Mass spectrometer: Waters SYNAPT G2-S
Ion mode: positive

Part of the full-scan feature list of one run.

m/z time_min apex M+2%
286.885 3.32 1.2e2 -
130.960 3.32 1.2e2 -
218.939 3.32 1.1e2 -
178.998 3.32 1.1e2 -
213.919 3.32 1.0e2 -
280.904 3.32 9.9e1 -
357.838 3.32 7.2e1 -
302.889 3.34 1.4e2 -
224.926 3.34 1.4e2 -
188.936 3.34 1.2e2 -
260.876 3.34 1.1e2 -
139.050 3.34 1.1e2 -
153.952 3.34 1.0e2 -
208.939 3.34 1.0e2 -
308.867 3.34 9.5e1 -
232.907 3.36 1.6e2 -
234.901 3.36 1.5e2 -
208.912 3.36 1.5e2 -
248.940 3.36 1.1e2 -
183.941 3.36 9.2e1 -
173.004 3.37 1.8e2 -
180.905 3.37 1.6e2 -
264.911 3.37 1.4e2 -
309.850 3.37 1.1e2 -
310.861 3.37 1.0e2 -
216.936 3.37 1.0e2 -
391.282 3.39 1.5e2 -
276.906 3.39 1.5e2 -
136.985 3.39 1.2e2 -
355.070 3.39 1.2e2 -
171.098 3.39 1.1e2 -
256.881 3.39 9.6e1 -
168.995 3.39 9.0e1 -
119.087 3.42 1.6e2 -
239.160 3.42 1.5e2 -
355.066 3.42 1.3e2 -
189.938 3.42 1.2e2 -
213.887 3.42 1.1e2 -
209.949 3.42 9.5e1 -
201.015 3.42 8.1e1 -
114.091 3.44 1.5e2 -
166.929 3.44 1.5e2 -
190.943 3.44 1.5e2 -
363.044 3.44 1.4e2 -
234.896 3.44 1.3e2 -
297.081 3.44 1.3e2 -
200.856 3.44 1.2e2 -
155.974 3.44 1.1e2 -
241.952 3.44 1.1e2 -
300.870 3.44 1.0e2 -
256.903 3.44 9.7e1 -
231.886 3.44 8.2e1 -
204.961 3.44 8.0e1 -
125.106 3.45 1.4e2 -
163.905 3.45 1.3e2 -
118.966 3.47 1.4e2 -
172.152 3.47 1.4e2 -
136.987 3.47 1.3e2 -
149.907 3.47 1.2e2 -
212.932 3.49 1.4e2 -
130.961 3.49 1.3e2 -
282.863 3.49 1.1e2 -
278.908 3.49 9.6e1 -
172.953 3.50 1.6e2 -
170.939 3.50 1.4e2 -
244.884 3.50 1.3e2 -
212.962 3.50 1.2e2 -
236.877 3.50 1.2e2 -
177.954 3.50 1.1e2 -
220.109 3.50 1.1e2 -
347.812 3.50 1.0e2 -
202.938 3.50 1.0e2 -
143.000 3.52 1.7e2 -
224.926 3.52 1.4e2 -
268.919 3.52 1.4e2 -
301.139 3.52 1.4e2 -
188.922 3.52 1.3e2 -
258.862 3.52 1.3e2 -
216.098 3.52 1.3e2 -
280.904 3.52 1.1e2 -
208.131 3.52 1.0e2 -
166.967 3.54 1.7e2 -
232.953 3.54 1.6e2 -
220.933 3.54 1.6e2 -
288.923 3.54 1.2e2 -
136.952 3.54 1.2e2 -
192.137 3.57 1.7e2 -
102.970 3.57 1.6e2 -
185.029 3.57 1.5e2 -
262.981 3.57 1.3e2 -
290.888 3.58 1.6e2 -
176.914 3.58 1.6e2 -
217.018 3.58 1.5e2 -
249.881 3.58 1.4e2 -
193.906 3.58 1.1e2 -
248.952 3.58 1.0e2 -
314.855 3.58 8.7e1 -
264.897 3.60 1.7e2 -
210.950 3.60 1.6e2 -
579.156 3.60 1.3e2 -
221.160 3.60 1.3e2 -
300.296 3.60 1.2e2 -
220.883 3.60 1.1e2 -
164.945 3.60 9.1e1 -
134.919 3.60 9.0e1 -
293.104 3.62 1.7e2 -
371.101 3.62 1.5e2 -
211.936 3.62 1.4e2 -
112.052 3.62 1.3e2 -
161.010 3.62 9.9e1 -
311.125 3.62 8.4e1 -
244.093 3.63 1.7e2 -
232.952 3.63 1.4e2 -
355.069 3.63 1.3e2 -
226.895 3.63 1.2e2 -
234.864 3.63 1.0e2 -
151.922 3.63 9.0e1 -
195.025 3.63 8.1e1 -
262.862 3.65 1.7e2 -
250.894 3.65 1.5e2 -
179.000 3.65 1.2e2 -
263.899 3.65 1.2e2 -
302.887 3.65 1.1e2 -
154.994 3.65 1.0e2 -
256.891 3.65 1.0e2 -
168.987 3.65 8.6e1 -
258.149 3.67 1.5e2 -
190.939 3.67 1.4e2 -
210.903 3.67 1.4e2 -
172.940 3.67 1.3e2 -
152.903 3.67 1.1e2 -
319.874 3.67 1.1e2 -
121.064 3.68 1.6e2 -
232.960 3.68 1.5e2 -
172.954 3.68 1.4e2 -
220.178 3.68 1.2e2 -
208.940 3.68 1.1e2 -
327.860 3.71 1.6e2 -
223.906 3.71 1.6e2 -
277.883 3.71 1.4e2 -
180.925 3.71 1.3e2 -
128.985 3.71 1.2e2 -
100.932 3.71 1.1e2 -
194.960 3.71 1.0e2 -
157.017 3.71 8.8e1 -
210.973 3.71 8.8e1 -
210.112 3.71 8.7e1 -
184.956 3.73 1.4e2 -
244.972 3.73 1.4e2 -
208.882 3.73 1.3e2 -
216.889 3.73 1.3e2 -
169.011 3.73 1.0e2 -
298.880 3.75 1.7e2 -
318.053 3.75 1.5e2 -
179.918 3.75 1.4e2 -
266.884 3.75 1.2e2 -
163.038 3.75 1.1e2 -
178.985 3.75 8.9e1 -
217.103 3.76 1.7e2 -
264.911 3.76 1.3e2 -
134.920 3.76 1.2e2 -
244.919 3.76 1.1e2 -
208.971 3.76 7.3e1 -
276.909 3.78 1.7e2 -
139.051 3.78 1.7e2 -
296.846 3.78 1.6e2 -
188.922 3.78 1.6e2 -
190.987 3.78 1.2e2 -
131.085 3.78 7.8e1 -
198.920 3.80 1.6e2 -
239.162 3.80 1.5e2 -
201.888 3.80 1.5e2 -
319.086 3.80 1.4e2 -
234.897 3.80 1.4e2 -
329.849 3.80 1.3e2 -
245.098 3.80 1.3e2 -
203.939 3.80 1.1e2 -
166.968 3.80 8.9e1 -
347.817 3.80 8.5e1 -
135.942 3.81 1.7e2 -
186.892 3.81 1.4e2 -
182.981 3.81 1.4e2 -
309.851 3.81 1.2e2 -
242.945 3.81 1.1e2 -
156.925 3.81 9.9e1 -
253.880 3.81 9.7e1 -
320.897 3.81 9.4e1 -
262.864 3.83 1.6e2 -
151.922 3.83 1.3e2 -
180.911 3.83 1.2e2 -
244.867 3.83 1.2e2 -
242.889 3.83 1.2e2 -
183.194 3.83 1.1e2 -
430.246 3.83 1.0e2 -
175.119 3.83 9.9e1 -
192.925 3.86 1.6e2 -
247.893 3.86 1.6e2 -
189.939 3.86 1.6e2 -
216.099 3.86 1.4e2 -
212.936 3.86 1.2e2 -
